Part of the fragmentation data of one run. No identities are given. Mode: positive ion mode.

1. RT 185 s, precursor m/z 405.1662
83.0493/33;95.0491/37;97.0647/34;100.0756/32;109.0650/77;126.0660/85;133.0651/34;153.0546/32;154.0614/161;166.0611/81;167.0685/37;195.0649/36;196.0719/32;209.0798/34;238.0827/33;256.0930/78;286.1033/648;287.1053/136;307.1167/39;335.1121/36;342.1326/35;353.1220/69;371.1337/71;387.1105/70;387.1542/81;388.1024/37;388.1448/96;405.1673/999

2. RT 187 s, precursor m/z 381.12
124.0756/201;187.0756/226;201.0911/209;227.1071/236;229.0862/261;233.0694/427;271.0964/213;273.1137/190;289.1088/248;299.1271/194;304.1192/185;317.1044/339;318.0987/298;318.1361/236;319.1180/282;335.1115/275;336.1090/238;336.1466/198;345.1006/232;345.1372/187;346.1315/314;347.1149/359;363.1120/513;363.1499/308;364.1003/481;364.1427/584;365.1267/388;381.1185/999

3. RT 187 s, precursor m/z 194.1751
92.0495/27;93.0701/35;95.0492/30;105.0701/31;107.0492/86;107.0857/39;121.0647/54;131.0858/39;135.0441/999;135.0798/51;136.0475/101;136.0759/52;138.0661/173;148.0757/45;149.0597/32;149.0962/73;150.0923/60;166.1230/67;176.0709/75;176.1064/27;177.1027/116;178.0866/34

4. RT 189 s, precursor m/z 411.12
157.1013/263;227.1077/311;241.0867/265;243.1012/286;267.1013/265;269.1170/303;285.1101/416;287.1278/286;303.1235/287;313.1074/383;329.1035/410;331.1190/546;347.1162/392;348.1129/288;349.1300/466;359.1121/554;365.1286/286;366.1187/262;375.1050/424;376.1053/348;376.1434/275;377.1258/964;393.1181/624;393.1676/300;394.1142/413;394.1600/634;395.1361/556;411.1206/999

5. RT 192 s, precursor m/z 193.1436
91.0544/23;93.0699/21;105.0698/40;107.0492/61;117.0911/229;118.0945/20;119.0856/25;133.1009/22;134.0963/21;135.0441/999;135.0916/23;136.0756/31;147.0801/41;148.0758/67;150.0914/26;166.0859/21;166.1227/31;170.9729/29;175.0870/21;176.0708/95;176.1073/34

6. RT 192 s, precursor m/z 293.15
86.0968/44;95.0493/44;122.0599/43;124.0760/69;136.0757/53;159.1170/49;161.0960/53;187.0750/52;187.1118/46;204.1020/62;204.1389/45;205.1227/52;216.1028/56;230.0821/44;230.1177/79;234.1131/63;248.0936/53;248.1281/122;249.1257/49;258.1123/80;261.1231/68;262.1060/90;275.1022/63;275.1387/203;276.0872/69;276.1235/267;276.1605/48;293.1496/999

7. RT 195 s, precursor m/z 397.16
99.0443/358;189.0917/410;201.0916/361;215.1075/387;217.0868/410;227.1074/430;271.0969/389;273.1123/467;287.1280/422;299.1280/418;315.1227/439;317.1027/573;317.1391/375;333.0976/564;333.1353/399;334.1310/356;335.1118/441;345.0981/403;345.1352/426;361.1291/460;362.1245/463;363.1052/736;363.1506/506;379.1060/413;379.1485/645;380.1372/999;381.1139/791;381.1586/405

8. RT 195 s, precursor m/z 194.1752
79.0545/32;89.0598/32;91.0542/28;93.0700/42;95.0855/26;105.0701/26;107.0492/83;107.0855/54;109.0649/27;118.0944/29;121.0646/56;121.1013/28;123.0806/28;135.0442/999;135.0806/53;136.0476/109;136.0758/145;138.0663/264;148.0759/40;149.0600/66;149.0966/68;150.0918/67;166.1233/38;170.9730/30;176.0712/30;176.1070/31;177.0907/54;177.1389/37

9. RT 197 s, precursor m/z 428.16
99.0443/321;175.0758/270;215.1069/384;227.1072/288;231.1018/242;243.1023/244;245.0811/276;259.0964/311;273.1119/389;287.0911/294;301.1073/382;319.1194/371;329.1018/496;329.1398/283;333.0974/266;347.1128/845;347.1506/297;351.1112/253;357.0975/329;365.1231/530;375.1042/589;375.1458/343;393.1162/999;393.1572/292;394.1190/311;410.1464/285;411.1271/623;428.1549/394

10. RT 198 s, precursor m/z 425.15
83.0493/399;227.1069/354;243.1021/354;253.1221/371;255.1011/405;259.0970/429;271.0965/446;285.1120/356;299.1273/386;315.1235/427;317.1380/360;325.1082/351;327.1235/449;343.1172/528;344.1161/349;345.1356/386;362.1263/403;363.1455/377;373.1298/669;380.1393/407;389.1259/458;390.1222/505;391.0966/613;391.1494/557;407.1395/999;408.1243/805;409.1138/559;409.1543/491

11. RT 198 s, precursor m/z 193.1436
91.0542/38;97.0648/25;99.0804/25;105.0702/65;107.0495/59;117.0911/303;118.0944/34;119.0855/28;122.0965/23;123.0804/24;133.0647/28;134.0598/24;135.0442/999;136.0758/39;147.0808/42;147.1173/22;148.0756/84;150.0916/32;165.0915/24;166.0866/32;170.9731/27;176.0704/69;176.1066/53

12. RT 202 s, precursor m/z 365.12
86.0966/169;120.0809/163;136.0758/124;157.1015/127;159.1171/123;169.1013/121;185.0961/149;189.0909/129;199.1117/125;217.0865/122;231.1027/118;255.1015/181;259.0972/136;273.1144/128;301.1089/158;302.1037/176;303.1277/163;305.1105/151;319.1232/202;320.1146/130;321.1415/131;330.1363/143;347.1173/298;347.1590/194;348.1073/216;348.1465/393;349.1386/200;365.1253/999

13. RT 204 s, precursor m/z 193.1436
91.0543/35;97.0649/22;99.0805/30;105.0699/28;107.0492/64;117.0911/353;118.0944/24;119.0857/28;133.1011/23;134.0600/20;135.0441/999;136.0760/29;147.0808/27;148.0752/52;149.0594/24;166.1230/27;170.9729/25;176.0707/65;176.1063/53

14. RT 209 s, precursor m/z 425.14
111.0442/266;189.0914/249;227.1071/300;243.1021/270;255.1017/263;273.1125/245;299.1285/358;301.1069/262;315.1234/258;317.1404/250;327.1219/409;343.1188/289;345.0967/279;345.1342/469;361.1299/369;362.1266/285;363.1482/382;373.1291/337;379.1420/259;389.1213/343;390.1155/359;391.0947/479;391.1448/520;407.1381/549;408.1272/646;409.1129/313;409.1606/430;425.1432/999

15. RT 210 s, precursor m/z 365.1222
83.0494/126;86.0966/140;120.0809/134;135.0806/125;157.1016/145;160.0975/158;173.0959/145;199.1122/145;201.0913/149;213.0912/147;215.1071/136;227.1077/121;258.1138/124;273.1129/148;301.1076/179;301.1447/145;302.1424/137;319.1197/216;320.1152/130;320.1525/139;330.0984/150;330.1371/136;347.1165/274;347.1579/195;348.1066/257;348.1470/279;349.1356/170;365.1243/999

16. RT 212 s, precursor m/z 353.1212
145.1014/207;159.0804/269;161.0966/212;171.1171/203;173.0967/213;185.0961/227;201.0904/268;203.1064/225;215.1073/203;227.1073/212;229.1209/222;243.1024/309;271.0970/217;271.1307/213;273.1126/243;289.1080/316;290.1036/266;291.1255/201;307.1201/234;308.1150/219;309.1433/271;318.0987/262;318.1356/210;335.1154/570;336.1084/645;336.1454/540;337.1320/335;353.1234/999

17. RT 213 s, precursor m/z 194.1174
79.0546/27;89.0599/14;91.0545/20;93.0699/24;95.0492/15;97.0650/15;105.0698/17;107.0492/48;107.0856/31;109.0649/14;121.0649/35;121.1009/25;135.0441/515;135.0804/38;136.0479/63;136.0757/25;148.0757/20;149.0602/27;149.0962/31;150.0918/36;153.0544/16;153.0908/19;167.0705/18;176.0710/19;176.1072/15;177.0886/30;177.1031/20;194.1176/999

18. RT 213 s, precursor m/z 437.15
83.0494/134;86.0967/182;105.0700/121;120.0809/135;137.0602/142;147.0800/111;173.0956/122;217.0862/127;239.1073/163;241.1232/148;259.0942/112;311.1245/108;327.0856/119;327.1233/118;331.1193/80;355.1185/119;357.1340/133;359.1187/137;373.1305/171;375.1455/133;392.1337/112;402.1183/93;403.1421/167;419.1379/191;420.1312/202;420.1805/230;421.1522/185;437.1439/999

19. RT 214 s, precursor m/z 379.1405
83.0493/107;86.0967/144;120.0810/172;136.0756/110;137.0598/110;199.0752/114;201.0904/110;213.0916/110;243.1019/130;255.1015/108;269.1175/141;273.1126/107;287.1283/137;297.1106/122;315.1238/244;316.1161/157;319.1263/111;333.1366/168;334.1308/180;335.1585/117;343.1187/152;344.1164/119;347.1223/235;361.1347/293;362.1235/274;362.1658/233;363.1505/133;379.1412/999

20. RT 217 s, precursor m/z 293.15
97.0647/46;110.0601/47;124.0757/64;136.0756/72;145.1014/52;147.0806/53;152.0707/53;173.0959/49;187.1120/53;202.1225/75;204.1386/48;216.1026/62;220.0978/52;229.1231/54;230.1179/154;232.1329/64;234.1133/52;247.1420/76;248.0926/69;248.1273/194;258.1118/86;261.1238/48;262.1073/79;275.0960/53;275.1385/355;276.0879/67;276.1217/546;293.1491/999

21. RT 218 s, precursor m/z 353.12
145.1014/208;157.1011/242;159.0803/224;187.1123/203;189.0912/230;201.0913/238;203.1055/241;229.0862/212;229.1222/234;243.1008/221;245.1176/273;262.1081/182;289.1079/292;289.1438/191;290.1038/262;290.1354/270;291.1250/187;307.1204/226;308.1133/255;309.1453/221;317.1029/215;319.1188/252;335.1154/453;335.1603/194;336.1087/532;336.1456/563;337.1298/281;353.1233/999

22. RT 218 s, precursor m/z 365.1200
95.0493/119;131.0856/116;159.0808/122;173.0963/125;187.1116/118;213.0922/129;215.1068/138;227.1068/175;257.1179/127;273.1123/179;301.1080/205;301.1447/122;302.1035/154;303.1299/131;319.1205/216;320.1145/176;320.1543/134;321.1429/162;329.1044/125;329.1416/134;330.1358/145;334.1352/128;347.1156/289;347.1607/208;348.1061/281;348.1451/293;349.1343/211;365.1240/999

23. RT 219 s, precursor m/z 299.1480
93.0697/48;109.0652/55;119.0852/51;121.1008/45;135.0800/46;145.1008/44;161.0954/46;163.0749/46;165.0904/46;175.0755/58;177.0903/51;189.0914/54;191.1056/59;193.0854/47;207.1014/48;219.1009/44;221.0796/47;235.0966/57;236.0924/44;237.1115/45;253.1055/54;264.1224/43;265.1062/44;268.1537/92;282.0972/45;282.1324/85;283.1149/58;299.1446/999

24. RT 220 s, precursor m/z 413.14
213.0924/277;215.1066/295;217.0864/370;227.1069/271;241.1222/301;243.1023/309;259.0980/283;273.1126/272;285.1119/355;287.1277/497;297.1118/294;315.1219/513;331.1182/467;332.1202/297;333.0964/431;333.1338/589;343.1182/337;349.1284/304;351.1064/272;351.1452/426;361.0911/276;361.1283/681;378.1230/271;379.0962/554;379.1421/999;396.1241/281;397.1115/302;397.1553/431

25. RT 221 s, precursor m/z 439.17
201.0909/486;227.1077/721;269.1173/494;283.0956/439;287.1286/538;297.1107/442;313.1439/448;315.1220/466;331.1181/540;341.1387/442;357.1346/491;358.1337/571;359.1123/530;359.1500/794;375.1449/467;377.1247/582;377.1624/465;387.1059/593;387.1471/668;403.1417/460;404.1393/620;405.1118/992;405.1586/639;421.1136/547;421.1633/753;422.1486/999;423.1334/860;439.1636/878

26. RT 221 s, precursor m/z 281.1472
87.0443/121;96.0810/114;107.0858/120;119.0858/157;121.1013/104;124.0756/222;133.1012/109;135.0806/109;161.0966/113;173.0962/104;175.0753/116;175.1119/131;189.0911/116;190.1228/103;191.1070/117;192.1022/116;208.1338/109;222.1130/104;235.0972/103;236.0914/146;236.1282/245;246.1141/101;250.1078/121;253.1550/102;263.1385/116;264.0865/124;264.1238/311;281.1483/999

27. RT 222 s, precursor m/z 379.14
86.0966/109;95.0493/105;109.0647/103;111.0441/100;157.1015/124;173.0959/98;213.0912/94;225.1269/115;227.1069/116;255.1022/96;259.0963/100;269.1175/120;287.1287/116;297.1128/104;301.1090/120;315.1238/231;316.1234/133;319.1230/157;333.1352/214;334.1284/149;343.1184/147;344.1161/127;347.1209/103;361.1340/309;362.1212/283;362.1618/188;363.1510/184;379.1393/999

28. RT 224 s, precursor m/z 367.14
87.0441/212;157.1013/167;173.0960/224;187.1117/181;189.0914/208;201.0907/298;215.1070/243;241.1237/198;243.1019/172;257.1175/201;259.1331/180;275.1280/182;285.1121/275;287.1286/209;303.1231/347;304.1202/260;305.1403/205;321.1357/222;322.1316/244;331.1188/200;332.1143/271;333.1353/225;349.1322/440;350.1231/510;350.1611/168;351.1093/175;351.1464/291;367.1396/999

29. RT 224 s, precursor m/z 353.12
157.1017/198;159.1171/180;173.0960/206;175.0757/170;201.0902/240;203.1068/172;215.1073/196;229.1232/184;261.1112/201;271.0971/175;273.1137/200;289.1081/281;289.1439/213;290.1048/188;290.1404/178;291.1245/231;307.1171/222;308.1135/260;308.1491/197;317.1037/170;318.1362/277;319.1191/238;335.1133/411;335.1550/302;336.1089/541;336.1458/517;337.1302/314;353.1232/999

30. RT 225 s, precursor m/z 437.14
120.0809/160;125.0594/145;173.0960/137;197.0959/87;203.1065/128;213.0915/135;225.0915/90;243.1017/143;253.1228/87;267.1011/151;295.1327/152;313.1095/150;327.1591/90;355.1192/161;357.1348/219;373.1313/195;374.1279/235;375.1496/189;391.1431/173;401.1272/182;402.1666/113;403.0972/116;403.1402/200;419.1320/303;419.1845/143;420.1329/254;421.1543/270;437.1423/999

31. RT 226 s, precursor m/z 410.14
95.0491/382;173.0962/373;201.0906/405;215.1068/358;227.1077/580;241.1219/471;269.1173/365;273.1128/401;283.0964/360;283.1323/408;287.1277/366;301.1075/576;311.1264/423;319.1184/430;329.1038/543;329.1365/560;333.0994/389;347.1134/871;347.1515/545;357.1342/536;365.1248/375;375.1034/743;375.1477/999;392.1330/432;393.1114/785;393.1643/997;394.1527/373;410.1392/701

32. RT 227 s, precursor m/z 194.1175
79.0545/21;83.0492/15;91.0544/24;93.0701/26;95.0495/16;95.0858/17;105.0698/17;107.0494/39;107.0856/41;109.0649/17;110.0598/20;121.0650/36;121.1013/22;131.0858/22;135.0442/523;135.0805/54;136.0475/45;148.0760/16;149.0600/36;149.0965/52;150.0909/37;153.0907/17;170.9738/15;176.0708/15;176.1069/47;177.0905/41;178.0863/16;194.1177/999

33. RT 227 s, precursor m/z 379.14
86.0965/145;120.0811/128;157.1016/103;171.1168/110;187.1116/102;199.1120/117;210.0761/175;227.1069/154;243.1027/105;255.1015/128;269.1177/110;271.1343/103;273.1135/115;287.1268/138;297.1118/116;315.1236/191;316.1198/111;317.1408/140;333.1371/195;334.1292/161;343.1208/179;344.1159/133;344.1527/122;361.1301/227;362.1221/286;362.1638/204;363.1478/133;379.1397/999

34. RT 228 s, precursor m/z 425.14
201.0911/373;211.1113/330;227.1067/436;241.0855/319;253.1221/364;255.1018/409;269.1169/309;287.1283/315;299.1275/535;301.1070/339;317.1382/386;327.1225/503;343.1182/408;345.1342/571;361.1292/570;362.1297/335;363.1070/307;363.1464/382;373.1289/533;389.1205/491;390.1230/350;391.1013/399;391.1430/832;407.1362/504;408.1286/343;408.1691/374;409.1536/551;425.1367/999

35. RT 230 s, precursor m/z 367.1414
87.0442/321;171.1173/189;175.0752/200;187.1124/191;199.1118/184;213.1269/228;215.1072/286;233.1318/232;241.1232/202;243.1008/216;257.1162/278;259.0956/194;259.1322/193;285.1119/212;287.1279/287;303.1234/318;304.1190/256;305.1399/211;321.1346/187;322.1281/201;331.1178/304;332.1147/199;333.1346/318;349.1332/469;350.1233/583;350.1641/305;351.1461/377;367.1388/999

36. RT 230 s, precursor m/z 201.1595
81.0701/45;93.0700/46;95.0857/25;97.0648/40;97.1013/45;100.0756/27;107.0857/32;111.1168/21;121.1013/224;122.1047/27;138.1278/110;139.1119/149;140.1149/20;149.0962/61;156.1385/110;166.1229/48;167.1068/26;184.0775/21;184.1334/999;185.1368/150;201.1601/41

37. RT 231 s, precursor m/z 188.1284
79.0545/92;81.0701/27;83.0858/144;84.0446/28;86.0602/33;93.0701/77;97.0649/25;97.1013/273;98.1047/29;107.0856/358;108.0887/51;109.1013/40;111.0804/69;124.1120/154;125.0962/428;126.0997/51;135.0805/271;142.1227/191;143.0857/33;143.1262/39;145.1011/25;152.1073/90;153.0912/228;154.0943/37;161.0961/28;170.1178/999;171.1016/70;171.1206/141

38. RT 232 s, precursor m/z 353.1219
159.0802/184;173.0958/227;187.1115/210;189.0909/238;201.0907/200;201.1274/184;215.1074/232;219.1022/192;229.0870/186;243.1009/249;245.1155/204;261.1127/183;271.1325/193;273.1122/248;289.1083/294;289.1444/184;290.1403/248;307.1201/215;308.1133/251;318.1015/198;318.1342/204;319.1183/328;335.1134/445;335.1516/290;336.1083/458;336.1454/485;337.1282/302;353.1224/999

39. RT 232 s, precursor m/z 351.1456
136.0754/181;157.1010/172;159.1156/147;161.0965/131;169.1012/145;173.0959/169;187.1114/145;189.0909/140;199.1113/169;201.0917/173;213.0913/131;215.1069/135;227.1071/132;241.1214/145;245.1176/147;259.1336/137;287.1277/298;288.1253/195;305.1404/152;306.1350/174;315.1248/139;316.1194/138;319.1288/289;320.1138/147;333.1376/381;334.1302/410;334.1646/197;351.1468/999

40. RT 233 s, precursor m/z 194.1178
79.0542/17;89.0599/16;91.0542/15;93.0699/27;95.0489/12;95.0857/17;105.0699/13;107.0492/42;107.0856/35;109.0650/14;110.0601/21;121.0648/24;121.1014/20;125.0596/13;131.0858/22;135.0441/467;135.0806/47;136.0475/48;148.0757/16;149.0602/25;149.0960/47;150.0914/22;153.0550/25;153.0909/16;167.0703/15;176.1074/35;177.0905/32;194.1177/999

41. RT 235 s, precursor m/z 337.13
124.0757/162;131.0858/123;159.1169/119;171.1166/126;173.0957/150;187.1112/131;189.0907/145;199.1112/135;201.0907/120;203.1066/138;213.0910/149;215.1066/125;231.1005/156;232.0970/121;245.1149/148;273.1130/212;274.1096/248;274.1445/135;276.1220/118;291.1264/168;292.1185/211;293.1491/241;302.1031/120;319.1229/337;320.1138/326;320.1509/243;321.1396/131;337.1295/999

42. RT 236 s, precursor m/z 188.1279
79.0544/88;81.0701/33;83.0494/27;83.0857/150;86.0602/33;93.0699/76;97.1013/295;100.0756/30;100.1119/26;107.0856/344;108.0890/31;109.1012/31;111.0806/84;118.0863/29;124.1122/167;125.0961/432;126.0994/63;135.0805/272;136.0839/42;142.1227/226;143.0852/30;152.1070/106;153.0911/270;154.0945/37;161.0964/24;170.1176/999;171.1016/50;171.1206/144

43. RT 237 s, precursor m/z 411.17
185.0958/292;189.0913/294;227.1073/386;241.1219/353;243.1013/409;245.1167/325;259.0963/311;285.1118/376;301.1070/300;303.1227/298;315.1230/310;329.1016/290;329.1378/313;331.1171/531;331.1547/368;347.1489/353;348.1472/293;349.1279/505;359.1111/418;375.1481/366;376.1439/318;377.1204/894;377.1644/448;393.1125/449;393.1657/362;394.1544/457;395.1296/598;411.1680/999

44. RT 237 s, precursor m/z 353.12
157.1013/191;201.0914/234;203.1065/250;215.1064/208;229.0864/211;243.1015/241;245.1163/211;247.0942/194;261.1107/198;262.1077/225;273.1713/210;289.1071/411;289.1435/205;290.1041/228;291.1238/210;307.1194/229;308.1124/469;308.1496/204;317.1365/193;318.0987/211;318.1363/214;319.1175/300;335.1144/360;335.1533/231;336.1074/868;336.1459/597;337.1285/340;353.1218/999

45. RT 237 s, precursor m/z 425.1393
109.0649/299;189.0903/302;211.1116/283;213.0912/304;227.1060/383;229.1227/308;243.1016/307;255.1017/283;255.1374/281;271.1330/356;273.1123/333;299.1267/389;315.1226/361;317.1382/285;327.1226/437;343.1177/385;345.1348/652;361.1294/528;363.1472/420;373.1288/480;380.1376/314;389.1194/358;391.1000/305;391.1419/787;407.1306/477;408.1319/339;409.1545/663;425.1350/999

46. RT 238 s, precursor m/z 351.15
157.1014/129;171.1171/152;173.0961/144;185.0960/175;199.1122/199;203.1068/146;215.1073/132;241.1225/156;243.1012/128;245.1154/161;259.1340/160;269.1170/154;274.1070/250;287.0918/142;287.1284/266;288.1237/207;305.1422/176;306.1358/207;315.1230/252;316.1200/185;319.1286/373;320.1084/170;333.0988/137;333.1384/374;334.1299/427;334.1663/145;335.1520/145;351.1463/999

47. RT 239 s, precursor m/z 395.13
111.0442/150;171.1172/176;215.1066/141;225.1277/140;227.1068/154;241.1230/166;243.1012/148;257.1163/191;269.1170/142;271.1336/178;285.1117/147;287.1283/138;315.1226/173;331.1180/255;333.1335/176;343.1173/198;349.1286/185;350.1227/179;359.1113/149;359.1518/138;360.1492/155;361.1286/241;377.1208/292;377.1654/159;378.1147/281;378.1595/252;379.1414/320;395.1330/999

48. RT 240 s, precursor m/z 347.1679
83.0494/10;95.0492/7;109.0649/8;123.0805/8;147.0808/7;159.0806/9;163.0757/7;167.0704/10;173.0959/7;177.0913/7;183.1166/7;185.1148/126;186.1179/11;189.0909/8;191.0704/7;207.1014/8;249.1123/9;294.1061/7;295.1166/12;301.1445/7;307.1246/8;313.1275/10;316.1907/8;329.1423/9;330.0968/8;330.1357/14;330.1724/8;347.1678/999

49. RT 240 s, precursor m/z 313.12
91.0543/352;119.0854/293;120.0812/284;133.1012/266;161.0960/287;163.0755/263;189.0909/399;191.1063/284;203.1070/368;205.1225/254;207.1017/258;217.0863/248;233.1170/354;235.0960/274;236.0910/303;249.1127/349;250.1090/302;251.1271/330;268.1186/282;277.1069/348;278.1052/247;279.1223/507;282.0971/279;295.1190/322;296.1137/556;296.1499/285;297.1333/396;313.1237/999

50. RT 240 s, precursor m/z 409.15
199.1116/169;215.1068/146;227.1070/160;239.1067/155;243.1012/140;253.1225/150;257.1176/142;269.1176/158;283.1329/140;285.1119/188;299.1278/158;327.1219/196;329.1370/141;345.1344/196;346.1333/141;347.1523/159;357.1326/173;363.1484/205;364.1392/185;373.1293/170;374.1246/195;375.0999/193;375.1476/326;391.1426/318;392.1301/319;392.1843/180;393.1621/185;409.1505/999

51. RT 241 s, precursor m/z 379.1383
83.0493/122;171.1171/107;173.0962/112;199.1120/124;201.0907/98;211.1117/100;213.0915/108;213.1274/94;225.1283/100;227.1072/133;241.1229/100;269.1174/137;271.1327/96;273.1124/108;299.1274/105;301.1092/118;315.1225/215;317.1405/138;333.1365/185;334.1308/134;343.1178/126;344.1143/147;361.1316/272;361.1760/132;362.1209/243;362.1635/234;363.1491/135;379.1393/999

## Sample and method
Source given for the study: environmental samples
MS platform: Q Exactive
Preparation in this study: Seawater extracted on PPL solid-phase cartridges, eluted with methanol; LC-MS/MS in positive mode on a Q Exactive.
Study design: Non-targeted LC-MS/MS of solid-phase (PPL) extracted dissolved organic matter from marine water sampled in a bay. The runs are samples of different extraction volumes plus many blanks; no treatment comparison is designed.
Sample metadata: material: seawater dissolved organic matter; method: positive mode; extract: PPL solid-phase extraction
Dataset: Marine DOM Hawaii K-Bay Survey
Keywords: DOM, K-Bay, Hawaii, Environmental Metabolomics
